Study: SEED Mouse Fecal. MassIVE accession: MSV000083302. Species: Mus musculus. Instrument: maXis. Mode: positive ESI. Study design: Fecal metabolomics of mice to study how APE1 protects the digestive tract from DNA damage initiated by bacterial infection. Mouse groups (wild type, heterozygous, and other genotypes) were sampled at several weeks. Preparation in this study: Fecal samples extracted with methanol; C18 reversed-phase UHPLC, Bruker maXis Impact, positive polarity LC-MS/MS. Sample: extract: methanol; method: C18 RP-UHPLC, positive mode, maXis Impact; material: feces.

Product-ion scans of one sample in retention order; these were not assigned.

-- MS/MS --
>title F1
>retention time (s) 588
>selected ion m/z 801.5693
ProductMz	height
799.858	999
117.091	945
438.287	864
467.309	828
175.133	791
496.330	744
799.519	711
525.352	709
409.266	625
737.504	611
795.544	596
389.252	591
233.175	584
554.374	572
467.813	559
447.292	553
505.336	537
157.123	496
621.419	488
99.081	482
496.831	480
563.380	473

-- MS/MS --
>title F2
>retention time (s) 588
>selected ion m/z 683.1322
ProductMz	height
683.130	999
123.042	83
117.092	49
175.134	38
447.299	38
329.160	35
197.080	35
181.085	35
505.338	33
679.463	33
389.253	33
211.097	33
133.087	32
563.383	32
621.423	31
403.252	31
137.057	29
195.101	28
209.080	28
409.262	25
432.274	24
681.346	24

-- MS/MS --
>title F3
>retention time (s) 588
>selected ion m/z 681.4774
ProductMz	height
679.458	999
117.092	858
678.117	819
447.296	785
505.339	755
137.057	718
678.460	681
389.258	646
175.134	645
679.202	626
677.965	614
677.784	592
563.381	572
461.294	507
197.079	504
209.081	500
403.251	491
237.112	481
157.122	451
678.211	451
255.121	436
123.044	421

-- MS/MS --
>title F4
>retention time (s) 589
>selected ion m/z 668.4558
ProductMz	height
668.453	999
666.703	146
123.042	104
666.955	104
666.451	78
117.092	71
447.298	59
233.178	51
175.134	44
197.080	42
181.086	41
209.080	39
195.101	38
237.112	38
255.122	37
468.303	37
505.340	35
197.119	35
115.077	34
389.255	33
157.122	33
137.059	33

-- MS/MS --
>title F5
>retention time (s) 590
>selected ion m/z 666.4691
ProductMz	height
117.092	999
663.444	801
175.135	794
389.254	718
447.297	627
663.779	581
409.273	578
439.286	575
123.043	569
663.110	541
391.236	526
197.081	501
181.086	496
505.338	474
410.264	463
108.087	430
195.101	428
209.082	414
621.422	406
193.087	397
329.161	394
133.086	391

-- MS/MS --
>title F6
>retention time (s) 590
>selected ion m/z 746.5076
ProductMz	height
746.505	999
329.163	48
123.042	48
181.085	47
117.092	46
99.082	43
137.058	38
255.122	38
175.136	35
133.087	35
195.103	34
209.081	34
89.061	32
403.201	30
743.600	27
385.188	26
157.123	26
197.082	26
251.128	26
177.114	25
399.205	23
311.150	23

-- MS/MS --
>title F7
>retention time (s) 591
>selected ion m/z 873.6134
ProductMz	height
873.612	999
117.093	56
447.298	47
505.342	44
563.385	43
175.134	43
389.255	42
737.511	42
621.429	41
679.465	39
795.554	36
186.126	33
233.179	31
157.123	28
853.594	27
244.168	23
99.081	23
738.517	20
215.149	19
157.105	16
680.470	15
115.077	15

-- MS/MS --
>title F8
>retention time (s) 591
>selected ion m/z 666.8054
ProductMz	height
117.092	999
123.043	810
663.447	711
389.256	657
621.424	561
175.135	525
329.162	490
447.295	470
663.779	446
197.081	439
505.342	428
233.179	422
237.113	420
181.086	414
468.305	382
137.059	376
255.122	367
115.078	342
563.384	331
623.406	328
497.326	326
209.080	323

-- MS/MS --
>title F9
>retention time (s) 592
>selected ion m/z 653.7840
ProductMz	height
653.779	999
117.093	62
389.258	57
447.298	57
505.342	55
123.043	54
181.085	48
197.081	44
621.427	44
137.060	42
446.288	41
175.136	41
108.087	39
193.086	37
237.114	36
475.311	34
209.081	32
563.383	31
417.268	31
99.081	31
115.076	30
329.160	30

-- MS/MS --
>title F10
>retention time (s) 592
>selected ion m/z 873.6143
ProductMz	height
873.613	999
175.135	51
563.385	49
447.298	44
505.341	42
186.126	40
117.092	39
621.429	39
737.513	38
389.257	37
679.469	37
795.554	35
157.124	29
233.177	24
853.594	20
99.082	20
680.472	20
738.512	18
796.558	17
157.105	17
215.147	16
244.169	16

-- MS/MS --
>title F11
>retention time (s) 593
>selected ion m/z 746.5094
ProductMz	height
746.505	999
117.092	50
123.042	44
99.082	40
197.081	40
329.159	34
389.250	33
193.087	33
137.059	32
195.102	31
447.297	29
505.334	28
175.135	27
255.123	27
211.097	26
679.464	26
209.081	26
181.086	25
115.076	25
237.113	25
743.602	24
385.187	24

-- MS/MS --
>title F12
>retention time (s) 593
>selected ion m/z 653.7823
ProductMz	height
653.780	999
123.043	74
175.135	53
117.093	48
389.256	48
505.342	45
447.299	45
563.383	44
329.162	40
237.113	38
181.087	38
405.252	35
621.420	34
197.081	32
99.083	31
446.293	31
209.081	31
157.123	30
438.294	28
369.191	27
295.156	27
115.077	26

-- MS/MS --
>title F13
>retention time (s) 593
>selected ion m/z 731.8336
ProductMz	height
731.830	999
117.093	50
123.043	48
175.135	42
133.087	40
255.122	36
157.124	32
99.082	32
195.102	31
563.378	30
223.098	28
177.115	27
181.084	26
415.200	26
505.333	25
115.078	25
209.080	25
137.059	24
197.083	23
387.206	23
389.246	23
447.295	23

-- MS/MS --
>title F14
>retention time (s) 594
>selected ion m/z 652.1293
ProductMz	height
117.092	999
389.256	685
175.134	669
123.043	658
447.300	577
329.160	528
233.178	501
621.428	500
446.291	473
505.340	463
237.112	449
563.381	449
137.058	447
157.123	423
197.081	422
99.082	410
115.076	410
405.251	410
475.312	370
209.082	347
295.157	346
417.268	341

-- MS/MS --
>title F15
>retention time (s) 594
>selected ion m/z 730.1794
ProductMz	height
117.092	999
726.485	758
175.135	732
726.825	695
329.163	626
123.043	616
727.157	609
195.105	493
181.085	473
133.086	470
209.081	464
197.079	455
727.483	454
237.113	449
447.292	436
87.046	435
177.116	413
389.252	409
505.335	407
157.124	393
255.121	386
211.097	386

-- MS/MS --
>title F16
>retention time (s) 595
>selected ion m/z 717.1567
ProductMz	height
717.155	999
714.238	83
117.092	65
713.987	59
714.489	56
175.135	43
123.043	42
181.086	40
714.740	40
715.591	31
137.057	30
197.080	30
715.559	30
133.087	29
115.077	27
715.477	26
233.178	25
209.079	24
714.989	24
195.102	22
255.123	22
157.123	22

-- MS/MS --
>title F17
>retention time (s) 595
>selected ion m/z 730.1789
ProductMz	height
123.043	999
117.092	871
726.819	756
727.157	658
726.484	623
389.252	598
447.292	581
175.134	509
99.081	496
563.378	492
329.162	478
679.460	478
255.122	431
197.081	407
505.335	398
209.080	389
233.176	370
137.060	363
621.425	339
534.343	332
349.187	330
115.077	321

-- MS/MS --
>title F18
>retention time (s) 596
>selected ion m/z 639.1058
ProductMz	height
639.104	999
123.042	63
389.256	52
209.080	46
447.299	44
197.080	38
117.092	37
453.299	31
323.152	30
419.266	30
505.345	30
137.057	29
255.121	29
329.163	28
195.100	27
637.320	27
235.134	26
181.086	25
115.076	25
621.425	25
424.281	24
361.225	24

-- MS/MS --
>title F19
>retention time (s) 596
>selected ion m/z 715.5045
ProductMz	height
117.092	999
713.985	940
712.144	780
175.134	593
115.076	551
669.410	535
712.471	522
670.416	511
123.043	508
99.082	503
621.430	493
255.125	487
197.081	465
483.309	435
447.301	423
157.124	418
267.122	416
233.177	406
137.059	404
711.804	401
713.574	390
702.413	385

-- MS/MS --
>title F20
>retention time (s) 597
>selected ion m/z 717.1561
ProductMz	height
717.153	999
714.236	83
714.487	69
713.988	52
117.092	46
123.043	41
447.297	40
702.409	36
197.080	35
329.162	33
133.086	33
389.255	31
714.735	30
670.417	30
563.385	29
679.469	29
175.135	27
621.421	26
195.102	26
425.266	26
137.058	26
715.579	24

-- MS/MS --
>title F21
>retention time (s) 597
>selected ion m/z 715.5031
ProductMz	height
713.988	999
712.147	958
712.480	830
117.093	778
711.812	664
175.135	634
447.299	564
679.470	543
621.422	524
99.082	514
123.043	513
702.411	502
133.087	493
115.078	491
197.081	462
505.338	459
389.254	424
483.309	407
237.112	398
233.178	391
563.380	390
255.124	387

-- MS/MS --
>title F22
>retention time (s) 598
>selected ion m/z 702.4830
ProductMz	height
702.478	999
117.092	54
175.135	51
123.042	37
447.296	35
389.258	35
181.086	33
115.077	32
99.081	30
329.163	29
137.059	28
679.462	28
197.080	26
209.080	25
133.087	24
432.278	24
563.384	24
255.124	23
699.568	23
237.111	23
233.179	22
548.361	22

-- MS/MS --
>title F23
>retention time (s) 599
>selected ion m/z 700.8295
ProductMz	height
697.467	999
117.092	990
123.043	921
698.497	844
698.995	818
697.804	799
329.161	787
175.136	739
621.427	737
447.298	617
697.137	589
255.124	587
197.080	580
209.079	566
563.383	540
679.470	537
133.087	525
432.273	519
461.297	519
137.059	518
403.250	502
389.258	491

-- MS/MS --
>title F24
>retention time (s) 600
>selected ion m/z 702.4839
ProductMz	height
702.481	999
123.043	55
117.093	47
447.300	45
563.385	42
175.134	40
197.083	37
505.342	37
137.059	35
329.164	33
133.087	31
389.258	31
621.428	30
255.124	30
181.085	28
233.178	28
461.294	27
679.475	27
99.082	27
519.341	25
490.318	25
157.125	24

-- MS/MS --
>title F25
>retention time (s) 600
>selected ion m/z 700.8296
ProductMz	height
697.474	999
697.808	798
117.092	796
447.301	699
505.341	628
679.470	627
389.255	603
697.140	578
123.044	547
175.137	538
698.500	524
329.162	524
151.087	492
490.319	484
255.123	469
432.277	465
197.083	463
233.179	436
403.252	431
209.082	425
563.386	425
496.339	420

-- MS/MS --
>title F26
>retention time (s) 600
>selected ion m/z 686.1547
ProductMz	height
117.093	999
389.258	859
682.462	856
123.043	792
447.301	719
175.136	686
682.699	664
621.430	655
329.163	642
181.085	631
682.796	595
209.082	543
255.125	540
233.178	539
505.345	529
683.571	504
157.124	502
137.059	463
468.304	460
679.469	434
385.190	407
391.238	407

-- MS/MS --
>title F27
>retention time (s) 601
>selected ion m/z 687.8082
ProductMz	height
687.807	999
117.093	52
329.162	44
685.576	40
175.136	39
679.474	37
197.081	36
447.299	35
123.044	35
389.257	35
505.343	35
255.126	31
195.102	30
621.429	29
439.283	28
385.192	28
468.308	27
181.086	27
233.178	26
137.061	26
115.078	25
563.388	25

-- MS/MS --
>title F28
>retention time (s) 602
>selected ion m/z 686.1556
ProductMz	height
123.044	999
447.300	880
683.133	760
682.456	736
679.470	730
117.094	705
505.346	632
468.306	591
175.136	584
682.797	583
329.164	568
137.058	501
181.086	500
389.258	498
209.083	492
193.086	458
526.348	455
563.388	448
439.287	441
115.078	423
195.104	423
682.954	420

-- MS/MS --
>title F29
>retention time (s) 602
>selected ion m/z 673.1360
ProductMz	height
673.131	999
181.087	52
329.164	51
117.092	48
447.302	47
123.044	45
671.447	43
197.081	42
671.567	41
137.060	34
389.258	33
505.343	31
253.109	31
417.272	29
621.431	29
255.125	26
175.136	26
237.115	26
475.315	26
195.102	26
223.098	26
563.385	24

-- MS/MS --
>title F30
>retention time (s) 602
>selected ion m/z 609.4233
ProductMz	height
609.421	999
389.257	58
123.044	49
447.301	48
505.343	43
209.082	40
197.082	40
137.060	38
563.388	38
117.094	36
193.085	32
409.276	30
351.226	29
237.113	29
175.136	28
181.087	27
251.131	27
496.336	25
467.315	25
211.099	24
380.251	23
195.102	23
